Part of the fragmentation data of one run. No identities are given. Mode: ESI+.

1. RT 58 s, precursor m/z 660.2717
BEGIN PEAKS
97.0277|115
115.0393|88
133.0484|78
136.0607|71
152.0565|50
218.1449|88
219.1406|42
228.1229|127
246.1345|1000
247.1393|97
378.1731|127
396.1783|61
END PEAKS

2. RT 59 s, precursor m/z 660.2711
BEGIN PEAKS
85.0275|55
97.0282|73
115.0378|56
152.0557|101
200.1282|166
201.1312|61
210.1110|110
211.0590|46
218.1391|143
219.1401|66
228.1238|153
229.0727|53
229.1253|66
246.1346|1000
247.1355|178
264.1449|177
312.0532|41
378.1786|116
379.1849|58
510.2168|107
642.2558|50
END PEAKS

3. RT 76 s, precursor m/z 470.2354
BEGIN PEAKS
110.0718|389
112.0509|468
129.1030|621
147.0757|792
152.0558|477
155.0812|565
187.1061|588
189.0865|468
197.1081|500
204.1328|347
227.1187|560
242.1082|431
285.1548|417
291.0991|380
313.1522|347
313.6611|449
315.1670|560
319.0123|412
347.6753|370
427.2361|1000
455.2349|866
462.2271|431
END PEAKS

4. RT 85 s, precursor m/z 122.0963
BEGIN PEAKS
77.0383|323
79.0542|406
95.0490|144
103.0545|507
104.0563|57
105.0700|1000
106.0751|40
END PEAKS

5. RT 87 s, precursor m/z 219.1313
BEGIN PEAKS
83.0553|96
84.0816|118
84.9615|64
86.0973|245
94.0261|51
94.0534|50
95.0707|75
99.0907|140
109.0752|61
110.0708|1000
113.9586|54
116.9219|72
127.0880|52
130.0638|68
130.0828|74
136.0947|74
156.0750|403
166.0627|52
167.1558|138
173.0939|54
183.1179|55
207.1205|126
END PEAKS

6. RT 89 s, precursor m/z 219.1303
BEGIN PEAKS
83.0505|70
86.0954|331
87.0478|97
106.0664|95
110.0703|618
111.0669|122
116.9295|84
120.0833|127
124.0748|70
129.0426|65
129.1032|71
142.0173|114
143.0594|71
156.0770|1000
157.0744|100
157.1355|238
158.0588|166
168.1561|82
175.1176|82
201.1307|78
207.1205|100
209.0974|70
END PEAKS

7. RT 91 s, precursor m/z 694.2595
BEGIN PEAKS
101.0253|49
197.1255|46
217.0954|46
229.0693|50
234.1118|75
244.0938|96
262.1099|63
275.1134|45
280.1182|1000
281.1232|166
298.1313|79
299.1338|47
313.0652|50
386.3558|58
441.2278|47
442.2541|49
446.1190|50
462.9443|60
474.2935|68
485.0027|75
493.0236|52
612.0773|57
END PEAKS

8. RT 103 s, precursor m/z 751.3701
BEGIN PEAKS
136.0618|99
141.0985|108
221.1307|110
222.1281|139
243.1372|160
244.1887|103
281.1270|106
301.1773|191
332.1232|99
372.2277|99
425.2478|97
455.5271|162
491.8960|97
501.5382|119
503.1230|99
510.1438|211
511.1465|108
561.4167|108
639.6674|110
654.1221|191
692.6448|117
751.3710|1000
END PEAKS

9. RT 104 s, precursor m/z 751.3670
BEGIN PEAKS
152.0563|126
210.0511|140
244.1664|124
256.0919|124
276.1439|183
297.1100|137
301.1840|341
380.1479|110
403.6890|177
417.3982|110
432.2117|118
439.9444|161
451.1913|153
462.9751|110
475.0862|124
545.6844|153
575.1580|134
651.2648|118
706.4095|142
749.2552|134
749.3272|124
751.3743|1000
END PEAKS

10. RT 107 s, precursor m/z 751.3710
BEGIN PEAKS
141.0148|63
155.0817|69
175.1207|77
198.1238|69
244.1627|183
283.1018|138
301.1839|203
327.0666|77
354.1209|70
365.1385|75
426.8697|63
451.1634|82
508.8452|70
526.2982|155
532.5726|82
543.9176|72
547.6833|68
550.6829|72
572.2372|68
656.4917|89
695.0267|75
751.3711|1000
END PEAKS

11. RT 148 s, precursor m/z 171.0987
BEGIN PEAKS
79.0544|75
86.0173|106
90.9041|69
111.0256|90
111.0429|98
115.0523|248
133.0073|65
139.0855|63
142.0629|86
150.0179|69
154.0478|67
156.0280|56
156.0622|56
156.0784|96
168.0714|88
169.0323|69
169.0777|1000
END PEAKS

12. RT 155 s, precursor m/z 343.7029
BEGIN PEAKS
86.0976|935
110.0708|152
132.1041|166
137.0605|366
138.0586|172
142.0981|144
155.0770|144
183.1489|1000
185.1626|351
187.0556|125
188.0740|122
197.1070|122
210.1172|143
211.1449|144
213.1574|160
214.1307|732
229.1549|527
245.1868|334
247.0786|119
311.1842|178
323.1277|109
341.1438|213
END PEAKS

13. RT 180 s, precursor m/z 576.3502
BEGIN PEAKS
84.0820|157
86.0974|1000
115.0856|136
129.1055|165
183.1492|334
187.0829|165
189.0836|146
211.1436|232
231.1653|349
302.1500|558
317.1949|129
342.2022|167
391.7312|161
404.7258|626
405.2228|200
405.7286|357
414.7092|123
419.7866|152
447.2646|232
447.7706|152
458.5056|175
461.7693|157
END PEAKS

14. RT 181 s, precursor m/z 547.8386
BEGIN PEAKS
76.0392|91
86.0956|909
87.0993|108
126.0539|162
179.1243|97
211.1413|232
213.1220|111
231.1698|298
298.1870|104
302.6809|107
312.1961|162
314.1928|207
327.6944|182
353.2313|102
362.2175|292
362.7207|152
376.2180|1000
376.7145|775
399.8509|99
418.7646|102
432.7659|262
544.2039|96
END PEAKS

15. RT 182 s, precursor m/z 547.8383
BEGIN PEAKS
86.0970|571
158.9345|112
183.1476|154
185.1689|162
194.1098|104
231.1717|120
233.1666|116
234.9591|108
258.1457|124
327.6888|196
337.2053|112
340.1391|114
362.1773|116
362.2206|236
376.2138|1000
376.7184|647
376.7680|136
418.7608|363
432.7570|180
435.2656|112
529.3166|120
532.8962|114
END PEAKS

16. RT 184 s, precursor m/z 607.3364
BEGIN PEAKS
120.0838|74
132.0995|63
136.0753|104
155.0859|68
183.1472|74
185.1646|80
213.0857|89
213.1600|69
217.1390|62
227.1108|94
230.1130|1000
231.1179|137
240.1690|60
245.1295|149
252.1359|75
337.2249|332
365.2154|90
376.2212|88
473.2013|62
478.2704|96
581.3514|74
594.3239|77
END PEAKS

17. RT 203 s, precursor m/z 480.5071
BEGIN PEAKS
86.0962|493
112.0855|145
119.0488|149
136.0753|1000
137.0773|153
164.9229|129
166.0557|111
181.0947|417
183.1467|183
204.0664|139
227.1042|155
275.0958|127
292.1370|211
293.1300|143
339.2007|187
393.1890|133
394.2066|129
409.7184|117
421.1730|167
422.1648|121
438.2319|123
458.7345|123
END PEAKS

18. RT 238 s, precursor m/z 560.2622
BEGIN PEAKS
86.0963|13
158.1024|9
199.1470|9
244.0253|12
248.1549|10
356.2207|9
432.1529|10
436.2591|13
446.7411|10
463.1194|12
479.2910|10
506.2338|26
516.1869|16
524.2500|23
536.2311|11
540.2306|12
553.4716|13
554.2353|11
554.2787|11
557.2484|19
558.2389|31
560.2618|1000
END PEAKS

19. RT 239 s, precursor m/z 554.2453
BEGIN PEAKS
86.0592|14
233.0762|19
238.0005|14
242.9347|14
251.1887|13
261.1564|13
371.1395|15
418.0067|13
426.2518|15
443.2394|14
453.0904|21
469.0667|14
487.2570|18
500.2071|41
501.2237|16
513.3235|16
518.2264|18
519.2311|29
536.2314|93
537.2446|46
538.2443|20
554.2466|1000
END PEAKS

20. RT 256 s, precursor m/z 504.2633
BEGIN PEAKS
96.0758|46
128.9527|47
189.9901|46
211.0130|65
213.0914|42
216.1258|39
242.0129|64
269.0349|73
343.2285|40
352.9212|41
356.1158|47
384.1950|58
426.1005|62
426.2663|53
438.8732|53
439.7306|51
444.9088|51
468.2456|62
486.2544|190
488.2589|44
499.2761|45
504.2608|1000
END PEAKS

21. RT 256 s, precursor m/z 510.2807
BEGIN PEAKS
90.9747|27
110.0699|34
120.0013|29
175.0334|26
177.0489|29
209.1861|20
212.1529|25
283.7902|20
284.8394|24
311.0208|27
329.0450|20
349.1236|23
374.8226|24
382.1971|22
400.2195|36
441.4035|20
472.2556|24
474.2574|121
475.2571|64
502.2053|29
508.2551|22
510.2801|1000
END PEAKS

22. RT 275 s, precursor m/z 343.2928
BEGIN PEAKS
84.0770|84
97.1003|104
119.0857|117
144.9911|123
162.9947|91
183.1692|84
183.9110|99
186.0091|52
204.9380|102
222.8995|107
234.1300|89
240.2317|1000
241.2345|235
249.0383|65
251.0382|73
END PEAKS

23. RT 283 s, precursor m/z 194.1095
BEGIN PEAKS
98.0613|80
107.0482|500
108.0551|105
135.0441|1000
135.0899|58
175.0603|81
184.9870|55
END PEAKS

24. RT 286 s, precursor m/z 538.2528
BEGIN PEAKS
158.9640|47
184.0716|48
198.1291|65
200.9592|59
208.1013|56
247.0258|62
279.1690|47
316.8683|51
341.0217|45
348.9077|51
369.6760|50
425.0272|50
440.1989|40
465.8113|47
502.2096|62
505.2213|50
516.2396|48
520.2353|265
521.2476|115
523.2253|55
536.2340|65
538.2528|1000
END PEAKS

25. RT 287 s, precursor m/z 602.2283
BEGIN PEAKS
159.0945|99
210.0806|141
220.9381|75
222.9782|94
354.9743|99
357.2249|86
394.2154|75
451.0673|110
460.2947|81
470.9259|88
515.1713|101
520.2454|88
523.1606|83
538.2352|81
544.2693|1000
545.2783|444
546.2441|86
547.2806|77
550.3318|101
560.3242|86
564.0106|81
599.1877|92
END PEAKS

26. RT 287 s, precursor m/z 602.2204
BEGIN PEAKS
163.0316|99
227.1770|96
279.0467|128
311.1989|104
332.8302|148
334.9804|122
350.8922|109
364.8594|96
370.2099|130
371.9750|122
414.8373|120
426.0859|96
444.2464|146
453.0248|143
458.9004|96
478.1575|99
493.9000|122
502.8167|122
540.2836|117
544.2652|1000
545.2697|182
545.3038|115
END PEAKS

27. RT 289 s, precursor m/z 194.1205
BEGIN PEAKS
79.0555|72
85.9468|79
93.0558|64
101.9477|57
107.0490|670
108.0519|51
116.0312|48
130.8867|43
132.9025|64
133.0744|57
135.0437|1000
136.0476|212
169.1322|57
END PEAKS

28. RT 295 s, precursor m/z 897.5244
BEGIN PEAKS
80.9476|86
82.9448|44
431.2819|95
453.2589|151
454.2632|63
489.2365|1000
490.2379|214
491.2312|347
END PEAKS

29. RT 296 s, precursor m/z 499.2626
BEGIN PEAKS
158.9246|41
177.0552|56
369.6870|48
409.1818|52
435.2477|57
453.2598|1000
454.2645|325
455.2621|93
456.2524|108
465.2441|73
471.2708|140
END PEAKS

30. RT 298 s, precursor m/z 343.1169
BEGIN PEAKS
80.9468|96
107.0911|173
170.9986|89
177.0003|114
181.0411|114
269.0802|93
273.0708|93
281.0725|166
282.0903|155
285.0762|187
297.0673|157
299.0811|428
307.1200|121
309.0974|155
310.0800|278
311.0516|171
313.0718|1000
314.0684|112
323.1461|96
327.0894|278
328.0951|389
343.1153|626
END PEAKS

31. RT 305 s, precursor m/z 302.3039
BEGIN PEAKS
102.0880|93
149.0970|63
164.0705|49
184.0727|47
187.1478|45
204.8783|103
207.9703|69
214.0103|99
219.1417|126
228.1853|87
230.0420|69
243.0956|71
259.2621|65
268.1410|57
276.9626|99
283.1329|53
284.2924|95
285.3006|61
302.3060|1000
END PEAKS

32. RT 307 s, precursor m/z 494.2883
BEGIN PEAKS
82.9445|61
104.1083|77
115.9556|69
147.0034|66
150.8790|67
158.9626|62
184.0688|54
194.9044|53
196.8566|74
226.0401|59
283.9971|62
310.8380|62
315.8384|53
384.2363|56
402.0908|91
432.2704|59
445.8159|54
448.2484|98
449.3055|62
469.2403|62
469.3173|72
494.2840|1000
END PEAKS

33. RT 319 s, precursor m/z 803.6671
BEGIN PEAKS
124.9963|83
184.0736|1000
197.1289|83
201.1249|83
226.1507|94
262.9203|100
279.9583|128
310.9139|98
346.8665|85
457.8622|120
460.2126|105
464.1945|90
474.9826|103
485.7384|85
486.9792|90
500.9916|83
546.7983|103
557.2262|85
687.1866|128
753.1145|126
787.4990|111
798.3400|90
END PEAKS

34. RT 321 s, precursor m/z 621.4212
BEGIN PEAKS
158.9619|102
186.9656|86
190.0716|91
245.9390|93
272.9422|108
309.9549|159
351.9665|98
352.9498|88
353.9525|95
393.9697|203
394.9657|104
395.9662|121
413.9667|98
414.0315|85
415.9704|145
475.9928|123
477.9894|293
478.9834|99
495.2950|82
540.0031|1000
541.0113|111
558.0162|685
END PEAKS

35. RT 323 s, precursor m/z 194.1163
BEGIN PEAKS
98.0622|63
107.0489|622
108.0523|89
117.0381|98
119.0939|41
135.0449|1000
136.0423|43
137.0502|89
151.9490|63
162.0789|45
162.9792|69
169.1311|75
175.0370|104
178.1162|69
180.1157|100
194.1188|75
END PEAKS

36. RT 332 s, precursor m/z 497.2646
BEGIN PEAKS
83.0618|245
86.0972|83
90.9762|51
132.9893|58
143.0021|48
161.0113|48
184.0714|150
185.0161|69
212.0755|42
226.9502|43
277.0754|91
284.9161|58
303.1322|61
313.1077|49
337.2664|85
339.8927|54
362.9910|47
437.1918|1000
438.1999|145
439.2099|55
453.1658|44
478.3556|43
END PEAKS

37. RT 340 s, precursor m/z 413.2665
BEGIN PEAKS
89.0538|79
119.0859|73
120.0871|201
128.9522|91
153.0928|63
164.9181|89
175.8501|75
178.0133|94
194.9382|108
204.1008|77
205.2000|53
208.9588|79
210.9216|91
216.9219|57
249.1923|71
277.0005|61
288.1591|65
292.9336|57
320.8708|120
333.0654|83
395.2574|65
413.2632|1000
END PEAKS

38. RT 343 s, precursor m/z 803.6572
BEGIN PEAKS
96.9224|77
111.1164|69
184.0719|1000
185.0792|187
186.0681|93
226.9588|77
279.2111|69
285.0272|59
362.9931|96
404.8673|69
439.8259|63
452.8987|65
481.8246|65
500.7604|126
528.1958|71
530.2451|69
571.3326|83
576.6617|59
615.0866|75
654.2102|100
699.6788|61
700.4518|59
END PEAKS

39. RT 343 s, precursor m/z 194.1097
BEGIN PEAKS
84.9579|85
95.0464|77
98.0584|64
107.0489|540
108.0525|104
117.0340|209
122.0841|74
134.8995|71
135.0449|1000
136.0492|63
154.0754|45
174.8821|80
END PEAKS

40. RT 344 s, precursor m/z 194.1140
BEGIN PEAKS
95.0489|95
98.0616|60
104.9984|65
107.0486|570
108.0532|51
111.0631|43
117.0013|47
135.0448|1000
136.0472|125
137.0587|55
191.0009|52
194.1120|44
END PEAKS

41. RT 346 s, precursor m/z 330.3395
BEGIN PEAKS
82.9462|73
86.0966|92
97.9952|80
124.9525|78
128.9470|71
130.1054|73
142.9510|86
165.1129|86
184.8844|82
185.0492|84
185.0821|69
186.8888|61
202.1099|130
206.9962|120
269.1220|50
270.1309|96
283.1436|71
284.1274|99
308.8992|84
312.2989|48
312.3322|126
330.3378|1000
END PEAKS

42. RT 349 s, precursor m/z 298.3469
BEGIN PEAKS
84.9600|35
107.0798|28
110.0732|38
114.1018|23
114.1255|28
117.9604|30
121.0250|22
123.1157|27
143.9637|30
145.0991|25
178.9715|30
186.2218|297
187.2239|78
188.2342|42
194.9500|25
199.0404|25
209.0567|24
212.2459|48
215.1859|26
238.0305|25
279.1811|21
298.3488|1000
END PEAKS

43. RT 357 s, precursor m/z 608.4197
BEGIN PEAKS
235.1698|43
339.2698|49
357.2789|1000
358.2799|215
431.2490|145
449.2567|265
467.2696|135
468.2708|62
608.4218|42
END PEAKS

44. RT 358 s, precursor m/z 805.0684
BEGIN PEAKS
415.2823|1000
416.2860|227
433.2928|183
434.2952|41
END PEAKS

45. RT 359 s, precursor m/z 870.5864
BEGIN PEAKS
80.9467|193
82.9433|109
337.2720|913
338.2785|420
339.2792|109
433.2913|95
437.2655|175
438.2814|122
460.2831|283
461.2509|109
461.2824|167
473.2470|254
474.2422|235
475.2424|1000
475.3009|87
476.2404|220
477.2475|172
478.2943|585
479.2898|101
692.3159|111
820.5261|92
851.5295|103
END PEAKS

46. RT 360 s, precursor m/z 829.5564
BEGIN PEAKS
184.0744|219
185.0771|41
415.2778|55
437.1978|134
437.2650|1000
438.1948|50
438.2692|184
456.2770|41
829.5481|70
END PEAKS

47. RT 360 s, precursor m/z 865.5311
BEGIN PEAKS
80.9491|71
82.9444|48
155.0877|48
223.1069|56
300.1658|54
337.2785|96
339.2764|53
365.2158|53
414.2043|48
415.2815|110
434.2955|49
437.2656|274
438.2715|60
439.2790|58
473.2389|1000
474.2426|318
475.2403|431
476.2458|77
477.2430|47
498.8368|47
547.2386|71
753.2397|48
END PEAKS

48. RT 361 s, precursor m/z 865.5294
BEGIN PEAKS
415.2892|80
437.2621|238
438.2620|63
473.2404|1000
474.2469|314
475.2372|437
476.2496|78
543.3312|42
582.3704|46
628.1965|50
825.5535|51
END PEAKS

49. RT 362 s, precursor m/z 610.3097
BEGIN PEAKS
104.1065|435
148.9833|138
153.0942|121
217.0985|114
337.2690|128
348.8836|95
433.2176|95
437.2642|178
438.2675|154
441.2164|97
449.2586|112
469.3720|97
479.2551|124
483.2472|1000
484.2580|503
485.2537|135
495.2181|169
542.3162|530
543.3270|159
572.2484|152
605.4316|114
607.8824|107
END PEAKS

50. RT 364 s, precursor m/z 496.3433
BEGIN PEAKS
86.0964|130
90.9754|303
104.1087|261
124.9976|175
158.9683|182
170.0944|126
184.0717|1000
185.0753|172
258.1130|165
280.0355|94
303.1418|94
313.2823|135
359.1758|91
377.1655|128
437.1909|182
437.2610|468
438.2659|234
457.2251|94
475.2883|106
477.3821|121
478.3200|113
493.1880|103
END PEAKS

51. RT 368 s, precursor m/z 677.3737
BEGIN PEAKS
86.1013|47
90.9754|42
104.1069|42
108.0793|43
128.9539|129
129.0991|44
138.0519|39
184.0751|58
200.9495|94
226.9637|50
232.1199|44
249.0903|46
255.9080|38
271.9527|38
313.1931|54
336.9310|68
450.7367|45
514.8480|43
515.3126|50
562.2796|39
619.2147|44
677.3727|1000
END PEAKS

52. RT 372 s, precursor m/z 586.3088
BEGIN PEAKS
104.1077|466
128.9556|48
146.9829|194
164.9956|53
168.0649|45
243.0086|41
289.9124|53
389.8872|51
437.2053|98
442.2315|48
459.2492|1000
460.2549|332
518.3035|102
518.3395|61
519.3289|180
565.2182|43
END PEAKS

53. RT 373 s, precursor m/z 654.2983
BEGIN PEAKS
104.1053|499
146.9804|155
153.1294|56
176.9940|105
239.2317|59
313.2705|119
313.3162|56
314.2672|75
314.2905|86
435.8565|58
437.2009|80
439.2009|56
459.2459|1000
460.2499|402
461.2535|158
516.8746|55
518.3186|620
519.3237|269
522.9096|81
536.2807|55
570.9835|67
652.5003|69
END PEAKS

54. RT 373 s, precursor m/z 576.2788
BEGIN PEAKS
104.1069|612
146.9842|146
252.9950|40
296.7083|46
306.9476|40
313.2762|89
368.8966|42
437.2116|66
459.2530|1000
460.2637|115
518.3212|107
519.3170|111
572.4702|56
573.4700|80
574.4824|162
END PEAKS

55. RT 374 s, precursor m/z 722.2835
BEGIN PEAKS
104.1082|287
105.1073|63
125.0008|68
142.9496|56
146.9813|63
158.9652|65
184.0747|1000
184.8850|54
185.0676|50
200.9545|52
226.9492|56
313.2758|54
326.9196|61
336.9333|87
437.0655|67
439.2137|61
459.2506|333
460.2484|94
514.8854|53
518.3267|618
519.3207|109
720.5900|64
END PEAKS

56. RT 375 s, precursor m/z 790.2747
BEGIN PEAKS
104.1023|109
120.0051|51
184.0726|1000
192.9614|65
197.0758|55
200.9491|65
204.0850|56
214.9892|75
226.9546|87
459.2491|188
460.2528|55
518.3206|444
520.2589|48
520.3138|49
584.8130|77
587.3170|56
588.8358|62
592.3859|51
605.5394|64
703.3773|69
736.9860|57
771.6562|53
END PEAKS

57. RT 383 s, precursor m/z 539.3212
BEGIN PEAKS
102.0934|75
104.1091|335
128.9543|120
130.0891|91
146.9796|158
164.9295|88
200.9511|829
206.1606|94
209.1666|122
253.1580|156
282.0536|101
283.2660|114
338.2893|140
340.3177|88
465.2328|86
473.9793|99
482.2591|81
483.2368|91
485.2647|94
493.2525|96
509.2994|132
539.3224|1000
END PEAKS

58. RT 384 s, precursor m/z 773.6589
BEGIN PEAKS
86.0953|44
184.0744|1000
184.1107|56
185.0751|106
226.9518|138
264.2674|46
437.1906|47
END PEAKS

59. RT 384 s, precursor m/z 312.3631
BEGIN PEAKS
96.0837|27
102.0903|42
118.0848|34
121.0977|28
170.0966|22
171.0872|30
226.1254|25
235.1313|20
240.2292|23
310.3514|19
310.8082|18
312.3630|1000
END PEAKS

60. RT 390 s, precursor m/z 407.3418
BEGIN PEAKS
135.0001|55
149.0267|46
183.0819|61
184.0705|176
204.8967|53
221.0995|57
222.0295|50
264.2740|82
264.2920|72
268.2156|54
282.9603|47
292.3001|37
339.1818|105
343.1222|49
407.3405|1000
END PEAKS

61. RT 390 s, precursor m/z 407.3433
BEGIN PEAKS
136.0999|91
167.0618|76
182.0822|57
184.0711|153
208.1667|82
264.2701|66
283.0914|55
405.1695|69
405.2731|71
407.3410|1000
END PEAKS

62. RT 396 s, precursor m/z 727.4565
BEGIN PEAKS
107.0473|67
120.0795|59
155.0869|57
184.0745|923
184.8827|65
260.0912|65
303.2997|59
313.1254|69
320.8640|161
321.8624|71
336.7159|61
384.7779|71
462.8969|59
487.2793|95
538.1937|62
542.5052|96
544.5686|75
633.3722|61
666.4754|181
680.2936|71
707.1312|58
727.4629|1000
END PEAKS

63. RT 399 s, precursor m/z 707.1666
BEGIN PEAKS
86.0966|46
87.1009|48
184.0732|1000
185.0748|105
226.9532|45
707.1673|244
END PEAKS

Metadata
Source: Cutibacterium acnes
Acquired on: maXis
Sample: medium: fecal culture medium with bile salts; method: polar C18 reverse phase, positive ESI, maXis Q-ToF; material: bacterial culture; extract: methanol; strain: Propionibacterium acnes HL056PA1; time: 72 h anaerobic incubation
Project: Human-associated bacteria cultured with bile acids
